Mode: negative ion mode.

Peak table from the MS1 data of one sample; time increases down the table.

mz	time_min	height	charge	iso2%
152.898	19.09	1.1e1	-	-
304.797	19.10	2.0e0	-	-
145.932	19.11	1.3e1	-	-
174.874	19.12	6.1e0	-	-
182.956	19.12	3.0e0	-	-
115.920	19.13	7.1e0	-	-
161.890	19.13	5.1e0	-	-
230.876	19.13	3.0e0	-	-
352.847	19.15	1.0e1	-	-
210.949	19.15	7.1e0	-	-
178.926	19.15	2.0e0	-	-
116.926	19.15	1.7e1	-	-
105.936	19.15	5.1e0	-	-
173.871	19.16	1.9e1	-	-
206.973	19.17	1.9e1	-	-
171.877	19.18	3.0e0	-	-
170.883	19.18	3.0e0	-	-
156.896	19.19	7.1e0	-	-
296.821	19.19	3.0e0	-	-
103.926	19.20	1.6e1	-	-
300.866	19.20	3.0e0	-	-
307.864	19.20	9.1e0	-	-
190.881	19.20	3.0e0	-	-
251.828	19.20	3.0e0	-	-
166.912	19.22	5.1e0	-	-
146.936	19.24	2.0e1	-	-
152.902	19.25	1.2e1	-	-
105.931	19.25	3.0e0	-	-
103.949	19.26	2.0e0	-	-
146.941	19.27	2.3e1	-	-
183.017	19.27	2.3e1	-	-
152.894	19.28	6.1e0	-	-
114.951	19.28	5.1e0	-	-
117.939	19.28	5.1e0	-	-
229.017	19.28	5.1e0	-	-
206.971	19.29	1.8e1	-	-
144.899	19.29	6.1e0	-	-
440.842	19.29	4.1e0	-	-
322.836	19.29	3.0e0	-	-
142.941	19.29	2.0e0	-	-
105.940	19.30	4.3e0	-	-
352.851	19.31	1.6e1	-	-
160.891	19.31	1.3e1	-	-
104.930	19.31	3.0e0	-	-
176.846	19.31	3.0e0	-	-
100.954	19.31	4.1e0	-	-
377.839	19.31	3.0e0	-	-
130.894	19.32	4.1e0	-	-
457.811	19.34	4.1e0	-	-
112.988	19.34	2.0e0	-	-
146.937	19.35	2.6e1	-	-
183.011	19.35	1.5e1	-	-
207.919	19.35	4.4e0	-	-
173.870	19.37	1.8e1	-	-
336.845	19.37	6.1e0	-	-
116.928	19.38	1.9e1	-	-
160.895	19.39	1.2e1	-	-
191.926	19.39	3.0e0	-	-
176.842	19.39	3.0e0	-	-
496.733	19.40	4.1e0	-	-
130.881	19.41	2.0e0	-	-
620.009	19.42	3.0e0	-	-
217.855	19.42	1.1e1	-	-
105.935	19.42	7.1e0	-	-
115.922	19.42	5.1e0	-	-
101.942	19.42	4.1e0	-	-
118.937	19.42	3.0e0	-	-
132.913	19.45	3.0e0	-	-
114.943	19.45	3.0e0	-	-
